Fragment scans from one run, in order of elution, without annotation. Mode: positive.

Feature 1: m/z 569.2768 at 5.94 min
569.2779 100
567.3317 4
567.2568 10
556.2749 3
555.2634 15
554.2466 3
552.2673 3
541.2776 3
535.3783 3
510.2531 3
488.2795 5
391.2239 3
299.2555 15
297.2438 4
295.1520 3
295.1128 3
243.2279 3
237.1049 3
207.1004 3
188.0925 7
173.0964 3
171.1142 3
152.0680 3
140.0685 3
135.0787 3
123.0415 7
119.0859 3
95.0849 3

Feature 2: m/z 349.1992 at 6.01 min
349.1997 100
347.2584 4
333.2918 4
293.1390 4
149.1340 5
137.0635 4
135.1200 5
121.0979 4

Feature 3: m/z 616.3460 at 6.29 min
614.4291 9
558.0115 18
540.0102 53
533.3054 9
532.3022 27
515.2867 10
514.3002 18
477.9926 23
475.9943 16
457.9767 8
455.9919 25
415.9764 9
413.9752 10
395.9618 10
393.9723 12
351.2131 9
325.1585 9
314.2812 26
313.2755 100
303.2312 8
237.1087 10
220.0366 17
209.0800 9
188.0910 24
159.1172 13
152.0712 16
151.0743 8
140.0720 17

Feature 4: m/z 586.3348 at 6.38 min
583.4352 3
583.3389 3
583.2656 9
561.3099 5
558.0229 6
533.3089 5
532.3068 8
515.3021 6
514.2892 14
315.1932 9
314.2814 12
313.2740 100
295.1160 5
294.0758 7
291.1970 4
276.0611 7
237.1075 5
220.0354 4
209.0793 5
197.0786 6
195.0961 4
176.0924 13
159.0843 4
158.0818 36
140.0729 10
123.0435 8
122.0611 8
109.1021 4

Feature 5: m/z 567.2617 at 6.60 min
567.2613 100
565.3321 8
565.2425 6
551.2698 7
550.2596 4
549.2558 6
545.3225 5
540.2614 4
539.2684 12
537.2473 4
529.3564 5
529.2269 4
523.2247 4
506.3270 3
497.2436 3
495.2416 10
407.2167 4
395.2338 4
395.1407 3
378.2373 4
293.2085 3
269.1327 4
237.1129 4
197.1223 4
179.0701 4
145.0991 4
123.0798 6
95.0845 5

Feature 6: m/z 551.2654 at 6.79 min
551.2637 100
549.3682 5
549.3192 3
548.7932 3
548.3957 4
548.2957 3
535.2725 4
534.4129 4
533.2418 2
525.2952 2
523.2542 5
505.2176 3
492.2564 3
479.2550 3
421.1935 2
351.1786 2
339.2932 4
281.1408 2
279.1606 2
253.1069 2
195.0621 2
193.0864 3
181.1261 2
139.0767 2
136.0513 2
123.0423 3
121.1012 3
116.0730 4

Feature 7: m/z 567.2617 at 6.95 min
567.2572 24
565.2453 100
540.2701 1
539.2645 1
538.2440 1
537.2495 2
523.2723 2
521.2532 1
507.2345 1
506.2342 3
493.2527 1

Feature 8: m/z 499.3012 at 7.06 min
497.3640 36
497.2866 9
496.2509 5
369.1941 6
328.2903 13
327.2896 100
325.1606 7
251.1218 5
237.1095 19
235.1307 5
223.0992 5
197.0805 7
193.0840 5
181.0822 6
179.0715 9
177.0925 7
159.1146 5
155.0114 9
150.1329 5
143.0857 5
123.0409 7
109.1045 9
95.0854 6
81.0707 7

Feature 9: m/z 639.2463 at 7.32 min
639.2399 29
637.4515 10
637.3845 7
636.4639 8
621.2312 14
579.2209 10
554.2579 9
553.2393 7
552.2494 22
535.2333 13
519.2427 7
517.2244 10
481.2264 5
479.2148 5
373.2320 12
356.2184 5
355.2151 13
344.2242 9
343.2229 100
341.1576 14
339.1406 9
338.2133 6
337.2059 9
337.1651 5
321.2434 15
293.1330 6
137.0570 16
123.0390 6

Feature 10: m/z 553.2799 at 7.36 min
553.2800 40
551.3640 2
551.2656 100
537.2432 2
536.2548 1
535.2728 2
533.2582 3
525.2859 3
524.2709 3
523.2718 10
523.2163 1
522.2749 1
521.2573 2
496.2751 1
495.2849 2
492.2556 1
482.3019 1
481.2951 2
480.2539 1
479.2406 1
478.2360 4
474.2457 2
463.2178 1
451.2610 1
295.1546 2
237.1116 1
223.0901 1
221.0778 1

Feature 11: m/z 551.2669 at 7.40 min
551.2654 100
549.3748 2
537.2498 2
536.2369 4
535.2665 4
533.2662 1
525.2670 2
524.2725 10
523.2708 23
522.2678 2
521.2609 2
508.2374 2
496.2415 2
495.2813 6
493.2364 2
480.2621 2
479.2360 2
478.2370 2
451.2447 3
449.2278 2
436.2297 2
423.2574 5
311.1480 2
253.1431 2
237.1108 4
219.1728 1
181.0815 2
123.0419 2

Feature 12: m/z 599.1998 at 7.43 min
599.1972 71
575.2004 18
574.1990 21
573.2013 58
572.2062 34
571.2042 100
570.1609 27
569.1876 6
555.1977 4
553.1906 7
503.1784 5
502.1803 6
501.1791 13
500.1859 9
499.1829 20
498.1640 4
497.1601 4
486.1633 6
485.1664 5
484.1608 7
473.1331 4
472.1425 8
471.1452 6
470.1476 15
469.1338 7
209.0775 4
123.0406 4
99.0425 4

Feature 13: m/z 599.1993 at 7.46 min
599.1984 100
597.4111 6
575.1977 27
574.2025 27
573.2018 69
572.2070 47
572.1635 23
571.2057 82
570.1646 24
555.1904 6
553.1892 7
542.1755 5
503.1785 8
502.1938 4
501.1877 11
500.1833 10
499.1832 19
498.1654 7
497.1702 8
486.1630 5
485.1674 4
484.1601 13
474.1387 6
473.1381 8
472.1548 10
471.1520 5
470.1433 20
469.1364 8

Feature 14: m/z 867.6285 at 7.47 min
865.5568 4
864.5151 4
751.5162 12
750.5200 10
652.4411 7
651.4401 19
596.4089 4
595.4223 26
594.4227 54
510.3734 17
509.3687 44
481.3773 7
412.3047 5
411.3050 31
410.3030 100
410.2494 4
370.2113 8
341.2231 6
313.1866 15
295.1813 4
283.2520 5
283.1166 6
282.2444 24
254.2482 5
228.1339 14
200.1379 4
123.0438 7
101.0707 15

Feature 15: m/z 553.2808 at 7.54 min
553.2809 100
551.3674 4
551.2657 48
550.3920 1
550.2646 2
535.2650 2
533.2515 2
525.2970 2
524.2794 2
523.2722 3
522.2624 2
508.2779 1
495.2776 2
478.2479 1
466.2380 2
465.2268 6
464.2539 2
463.2480 4
453.2628 2
452.2314 1
451.2115 2
293.1411 1
253.1043 1
237.1089 2
235.1335 1
179.0714 1
177.0898 1
169.0836 1

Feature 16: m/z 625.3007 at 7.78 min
625.3004 4
623.0320 25
622.0286 100
559.0180 1
558.0185 4
541.0076 2
540.0062 12
477.9884 5
475.9943 3
455.9874 3
415.9722 2
413.9763 2
393.9713 4
351.9580 2
331.9554 2
289.9447 1

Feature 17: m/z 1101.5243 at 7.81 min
553.2726 9
552.2693 31
551.2671 100
550.2576 3
549.2531 11

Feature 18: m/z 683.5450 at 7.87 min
681.4042 4
681.3165 4
680.3636 4
381.1945 5
365.2159 4
354.2713 20
353.2671 100
353.1726 5
337.1247 4
311.1459 4
307.1233 4
237.1089 4
223.0935 7
221.1216 3
211.0962 6
209.0774 7
195.0974 5
181.0849 5
179.1089 3
139.0736 5
123.0441 12

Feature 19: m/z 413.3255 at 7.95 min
413.3249 100
411.3069 8
411.2069 5
376.3154 5
366.3853 4
335.2759 6
281.1312 5
255.1170 6
251.0910 8
245.1901 6
223.0966 6
213.1631 6
209.0806 20
187.1518 6
175.1146 7
146.1077 5
123.0409 12
95.0868 5

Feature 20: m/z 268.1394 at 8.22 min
245.1362 6
239.1355 9
238.1289 100
237.1190 8
233.1323 7
231.1222 12
224.1247 23
223.1050 23
219.1421 7
217.1217 22
216.1000 34
212.1254 6
211.1201 7
210.1143 38
209.1086 48
205.1234 6
204.1177 14
203.1088 18
202.1006 66
197.1093 6
195.0932 45
194.0849 9
189.0909 5
188.0833 13
184.0955 8
182.0817 5
181.0779 5
79.0535 6

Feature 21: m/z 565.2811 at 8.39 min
565.2788 100
563.4257 8
563.3752 6
563.2779 7
562.8690 14
562.4426 4
562.3688 14
537.2742 4
535.2651 6
534.2624 10
533.2557 7
491.2707 4
489.2625 6
478.2393 5
463.2676 4
323.1453 4
310.3066 5
295.1526 8
282.2791 7
251.1277 4
238.1126 4
223.1325 4
211.0926 4
209.0798 6
195.1007 7
171.1140 4
137.0583 5
123.0435 8

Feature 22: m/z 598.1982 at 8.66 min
598.1998 100
596.4730 4
596.2906 4
596.1821 6
595.3792 4
595.2826 11
573.2039 4
572.2111 7
571.1995 6
570.1942 14
569.1824 5
554.2032 4
552.2129 6
552.1813 5
498.1653 5
497.1672 6
496.1693 6
325.1608 4
295.1539 4
253.1396 5
251.1256 5
237.1113 5
235.1261 3
209.0776 8
197.0800 4
195.0951 5
193.0846 4
123.0424 13

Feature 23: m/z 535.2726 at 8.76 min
535.2718 100
533.3733 4
509.3029 7
476.2720 3
462.2343 5
459.2845 3
449.2398 4
447.2274 4
293.1357 5
282.2772 4
237.1125 6
235.1402 4
211.0922 8
195.0982 6
137.0576 4
123.0426 4
80.9501 4

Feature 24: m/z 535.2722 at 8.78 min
535.2701 100
533.3835 6
533.2985 6
532.4471 4
532.4008 4
532.3622 5
519.3848 4
509.2877 6
507.2824 4
463.2697 5
437.2650 5
435.2183 4
293.1346 4
291.1220 4
282.2859 9
266.7553 5
255.1225 5
251.1242 4
237.1140 11
223.1010 5
217.1206 5
209.0779 7
197.0809 6
191.1066 4
181.0811 4
137.0596 8
123.0813 5
123.0407 5

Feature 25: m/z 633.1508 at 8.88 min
633.1490 100
631.4771 6
631.3885 3
631.3177 5
479.2689 3
385.1916 4
363.2692 3
357.0646 9
355.0640 3
345.1533 4
341.1600 4
329.2432 4
329.1607 8
311.1915 3
301.0636 4
299.0650 4
287.0091 5
269.1361 4
267.1145 3
255.1210 4
251.0912 3
237.1123 3
223.0626 6
211.0983 3
197.0778 3
181.0853 9
137.0586 5
123.0424 6

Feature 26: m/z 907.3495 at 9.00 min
907.3509 100
905.5396 1
887.3741 1
886.3799 1
515.1945 1
311.1487 1
295.1553 1
197.0813 1
181.0847 1
123.0457 1
80.9488 1

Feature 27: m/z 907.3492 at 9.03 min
907.3506 100
515.1981 1
437.2188 1
137.0941 1
123.0421 1
120.0942 1

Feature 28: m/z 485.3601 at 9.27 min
485.3616 100
483.3421 7
483.2614 6
483.2188 6
309.1663 4
295.1501 12
293.1700 4
293.1421 4
255.1212 6
251.1235 5
239.0873 4
237.1110 12
235.1306 5
223.0988 4
221.1142 4
221.0824 4
209.0772 10
197.0804 8
195.1029 8
193.1228 4
193.0817 4
181.0848 16
179.0699 4
177.0883 4
139.0725 4
137.0590 4
123.0423 10
95.0863 5

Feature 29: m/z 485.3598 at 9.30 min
485.3594 100
483.3669 7
483.2447 11
482.2758 5
375.2056 13
353.1928 5
295.1530 16
267.1220 5
255.1166 8
253.1461 5
251.1289 6
242.8446 5
238.1150 5
237.1120 21
235.1290 14
223.0934 7
209.0792 14
197.0800 6
195.0991 7
193.0865 11
184.8904 13
181.0849 16
159.1216 5
153.0552 8
139.0742 7
125.0215 5
123.0832 7
123.0428 16

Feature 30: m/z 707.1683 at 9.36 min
707.1685 100
705.4788 5
705.3658 7
357.0761 4
356.0706 2
355.0685 3
329.1629 4
309.1660 4
299.0654 5
295.1566 3
269.1365 2
255.1222 4
251.1270 3
249.1498 2
239.0886 3
237.1101 4
225.0704 3
223.0854 2
209.0774 5
197.0817 2
196.1071 3
184.8870 3
181.0804 3
169.0897 2
167.0710 3
137.0568 4
123.0433 4
73.0467 3

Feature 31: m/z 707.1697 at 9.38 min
707.1711 100
705.5249 3
705.4677 4
704.4347 2
431.0844 3
369.1930 3
367.1748 2
361.0233 5
359.0319 6
357.0690 5
356.0689 4
355.0718 5
351.1814 2
343.1781 2
329.1553 3
325.1652 2
295.1537 3
285.0146 2
255.1253 3
239.1254 2
237.1071 4
225.0463 2
223.0632 4
195.0984 2
181.0871 2
179.0750 2
177.0890 3
123.0429 4

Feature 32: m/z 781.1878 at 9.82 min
781.1874 100
777.5640 3
430.0910 3
385.1826 5
381.1910 3
369.1800 3
361.0306 4
359.0273 2
358.0681 3
357.0645 4
356.0703 6
355.0707 8
351.1783 3
329.1597 3
299.0639 4
286.0066 2
267.1210 3
253.1438 3
237.1109 4
225.0702 4
223.0683 3
221.1212 4
209.0806 3
193.0831 3
181.0880 3
179.1049 3
137.0547 5
123.0442 5

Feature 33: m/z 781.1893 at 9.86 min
781.1885 100
779.5196 5
778.5391 4
453.2431 5
427.2206 5
425.2245 5
423.2390 4
385.1934 5
383.1671 5
361.0205 8
357.0669 11
356.0714 9
355.0715 9
301.0636 5
295.1522 6
251.1294 6
249.1113 5
237.1114 15
235.1294 6
231.0643 5
223.0999 5
221.1136 4
197.0814 6
195.1021 6
193.0834 9
181.0838 12
149.0460 10
123.0398 9

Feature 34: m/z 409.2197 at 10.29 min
409.2205 30
407.2769 15
407.2016 46
368.3964 16
351.1810 31
349.1990 20
349.1642 12
295.1492 26
293.1381 21
281.1365 11
279.1616 15
277.1403 18
249.1109 16
238.1130 12
237.1116 100
235.1285 19
235.0924 18
223.0964 38
221.1164 18
209.0773 15
195.0991 25
181.0838 14
179.1046 14
179.0684 57
177.0902 12
165.0526 11
163.0716 12
123.0429 25

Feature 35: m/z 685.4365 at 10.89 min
685.4354 100
683.3548 2
421.2363 2
397.1839 2
385.1755 3
381.1925 3
369.1910 3
367.2052 2
329.1578 3
327.1407 2
325.1626 2
323.1493 4
311.1422 3
309.1694 3
295.1473 4
271.1151 2
255.1219 2
253.1433 2
237.1102 5
235.0961 2
211.0939 2
209.0781 3
197.0771 3
195.1006 3
181.0825 3
179.0708 2
137.0576 4
123.0433 6

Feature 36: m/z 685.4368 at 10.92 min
685.4363 100
683.4393 1
439.2304 1
385.1815 1
383.1727 1
369.1922 1
367.1696 1
329.1526 1
323.1454 1
313.1637 1
311.1446 1
295.1501 1
267.1217 1
255.1225 1
253.1062 1
251.1172 1
239.0892 1
237.1087 2
235.1302 1
223.0938 1
209.0814 1
197.0767 1
195.0979 2
193.0845 1
181.0835 2
179.0670 1
137.0573 2
123.0428 3

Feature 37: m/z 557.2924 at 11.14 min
557.3007 46
555.2811 44
369.1814 30
367.1700 28
353.1883 28
311.1496 55
309.1697 34
309.1319 30
295.1528 67
267.1221 27
255.1194 34
253.1389 37
253.1037 39
251.1264 47
239.1263 29
237.1087 97
235.1308 52
223.0951 37
209.0803 49
197.0794 58
195.0994 72
193.0842 57
181.0829 100
179.1071 38
179.0661 34
158.9656 26
137.0569 63
123.0428 95

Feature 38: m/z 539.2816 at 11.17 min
539.2851 8
537.2607 12
407.2061 6
351.1800 9
309.1658 8
300.3097 8
299.3058 16
295.1516 23
293.1373 13
283.2795 15
282.2797 100
281.2961 20
277.1463 6
267.1224 7
251.1285 10
237.1094 32
235.1307 18
221.1171 11
209.0772 13
197.0792 8
195.0978 14
193.0846 11
181.0839 15
179.1052 8
179.0703 15
137.0587 10
123.0414 17
121.0634 6

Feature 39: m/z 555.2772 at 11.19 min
555.2789 26
553.3007 31
553.2618 21
552.6354 20
353.1936 19
353.1638 22
309.1674 29
295.1530 33
295.1130 21
293.1326 25
291.1224 19
267.1205 37
255.1195 22
251.1248 26
237.1092 77
235.1342 20
223.0937 20
209.0805 23
197.0792 45
195.1010 59
193.0850 33
181.0840 75
179.0696 33
177.0883 24
165.0531 20
158.9637 22
137.0577 40
123.0426 100

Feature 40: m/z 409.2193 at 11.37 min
409.2196 56
407.2065 34
351.1805 45
349.2007 15
349.1641 23
347.1845 9
295.1494 15
293.1401 20
291.1558 17
279.1250 12
277.1452 11
249.1458 10
238.1169 14
237.1125 100
223.0940 38
221.1161 23
221.0828 10
209.0787 19
195.1005 33
193.0857 33
181.0828 12
179.1066 27
179.0695 82
177.0887 34
165.0513 12
137.0582 10
123.0420 25
121.0623 11

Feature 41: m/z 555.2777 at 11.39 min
555.2841 52
553.2917 48
552.6372 53
311.1429 33
309.1700 40
295.1524 94
293.1333 30
277.1421 34
267.1194 32
253.1423 42
251.1264 49
239.1280 29
237.1106 86
235.1327 34
211.0940 38
209.0789 46
197.0812 49
195.0999 51
193.0830 35
181.0834 90
179.1032 30
179.0698 43
177.0892 36
163.0729 33
158.9640 61
137.0572 34
123.0417 100
121.0631 27

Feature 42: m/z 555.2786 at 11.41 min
553.2928 43
552.6413 30
551.6338 23
367.2091 23
325.1584 21
311.1477 22
309.1674 21
295.1521 50
293.1367 21
281.1367 21
269.1366 28
267.1191 27
253.1407 22
251.1265 51
237.1116 100
235.1319 34
226.9480 21
223.0944 33
209.0782 35
197.0791 22
195.0994 38
193.0828 27
181.0844 36
179.0680 34
177.0883 20
163.0754 22
137.0583 23
123.0416 69

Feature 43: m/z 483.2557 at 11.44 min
483.2592 24
481.2454 35
353.1917 22
351.1783 21
309.1658 18
295.1524 44
293.1382 16
279.1231 18
277.1395 14
267.1214 17
255.1163 15
253.1123 21
251.1255 25
251.0893 13
237.1097 100
235.1303 33
223.0937 34
209.0804 34
197.0777 17
195.0992 47
193.0829 27
181.0836 36
179.1035 27
179.0690 37
177.0905 17
163.0730 18
137.0576 33
123.0430 43

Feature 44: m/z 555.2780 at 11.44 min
553.2917 31
552.6334 23
365.1920 18
351.1797 19
311.1483 29
295.1516 40
294.1382 18
281.1351 26
267.1208 19
265.1023 22
255.1185 28
253.1061 23
251.1253 36
237.1109 62
235.1341 31
226.9539 33
223.0940 37
221.1172 22
216.9237 27
211.0960 25
209.0754 19
195.0992 36
193.0837 26
181.0830 56
177.0911 20
163.0744 18
137.0594 21
123.0433 100

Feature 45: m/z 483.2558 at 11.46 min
483.2527 27
481.2376 27
353.1940 19
351.1790 25
295.1519 46
293.1723 13
293.1385 12
267.1195 21
253.1423 18
251.1246 19
239.0909 14
237.1105 100
235.1306 26
223.0970 37
221.1141 21
209.0770 19
197.0779 12
195.0997 49
193.0842 27
181.0831 49
179.0705 46
177.0890 23
163.0755 13
137.0575 31
124.0448 14
123.0420 77
121.0630 20
90.9781 13

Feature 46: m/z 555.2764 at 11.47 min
553.2966 49
553.2610 33
552.6365 35
423.1986 35
367.1745 32
365.1956 35
311.1452 55
309.1678 42
309.1302 35
295.1504 90
295.1219 33
267.1191 68
265.1042 36
253.1414 32
253.1056 38
251.1253 45
237.1115 98
235.1298 52
226.9503 33
221.1130 37
209.0791 42
197.0782 54
195.0997 81
193.0812 31
181.0838 98
179.1067 40
158.9652 46
123.0434 100

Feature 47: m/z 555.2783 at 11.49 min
553.3040 44
552.6423 29
369.1893 22
311.1465 27
309.1676 39
307.1545 22
295.1531 75
295.1159 27
293.1374 24
277.1394 32
265.1083 21
255.1232 34
251.1274 22
238.1144 23
237.1101 83
235.1307 33
223.0978 29
221.1139 22
216.9224 22
209.0779 34
197.0800 48
195.1006 51
193.0845 25
181.0844 50
179.1078 21
179.0675 23
137.0587 33
123.0417 100

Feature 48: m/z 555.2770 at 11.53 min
555.2714 30
553.2819 40
552.6407 33
369.1892 37
311.1489 49
309.1666 30
307.1538 27
295.1527 60
267.1192 35
265.1034 26
251.1260 28
239.1249 30
239.0910 25
237.1102 66
235.1333 26
223.0955 45
221.1165 26
211.0934 36
209.0800 42
197.0792 45
195.0987 80
193.0826 39
181.0842 53
179.0679 38
158.9644 27
137.0578 44
123.0417 100
90.9791 26

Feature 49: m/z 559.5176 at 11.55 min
559.5173 100
557.4340 3
557.2963 4
351.1762 2
311.1484 4
309.1691 2
309.1266 2
297.1328 3
295.1538 7
255.1208 5
251.1264 4
239.1268 4
237.1123 7
235.1315 3
226.9506 4
223.0957 3
221.1133 2
209.0781 5
197.0789 5
195.1004 7
193.0861 4
181.0841 9
179.1047 3
179.0675 4
158.9653 4
137.0576 3
123.0418 10
121.0641 3

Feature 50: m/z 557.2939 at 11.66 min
557.2941 37
555.2963 46
427.2281 25
353.1987 25
311.1478 48
309.1657 26
295.1523 50
293.1740 25
279.1614 24
255.1206 41
253.1409 28
251.1272 37
237.1113 100
235.1315 39
226.9523 34
221.1140 39
209.0795 62
197.1124 24
197.0798 68
195.1009 52
193.0847 34
181.0829 67
179.0702 36
165.0527 30
163.0758 42
158.9650 43
137.0584 44
123.0419 88

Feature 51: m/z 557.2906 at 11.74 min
557.2963 28
555.3152 23
555.2739 31
427.2307 30
353.1942 23
311.1441 54
309.1656 25
309.1322 24
295.1550 51
295.1170 37
283.1169 24
255.1221 26
253.1035 28
251.1224 26
237.1088 82
235.1289 28
226.9540 31
223.0943 23
211.0932 39
209.0804 31
197.0786 31
195.1004 77
193.0870 40
181.0845 100
179.0682 30
137.0569 42
123.0423 91
90.9778 31

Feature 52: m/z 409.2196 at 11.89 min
409.2192 39
407.2085 27
352.1813 11
351.1767 28
349.2014 17
349.1655 19
341.1607 16
339.1367 12
295.1543 17
293.1388 16
291.1577 26
279.1594 10
277.1455 17
238.1147 18
237.1090 100
235.0957 12
223.0943 31
221.1157 21
209.0786 15
207.1010 20
195.0995 28
193.0844 18
191.0705 12
181.0837 21
179.1057 21
179.0687 88
177.0870 12
123.0425 36

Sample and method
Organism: Diceros bicornis
Instrument: maXis
Preparation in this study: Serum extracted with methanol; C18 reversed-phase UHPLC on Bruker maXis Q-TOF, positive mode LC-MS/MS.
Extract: methanol
Material: serum
Title: SD Zoo - Rhino serum - 2020
Repository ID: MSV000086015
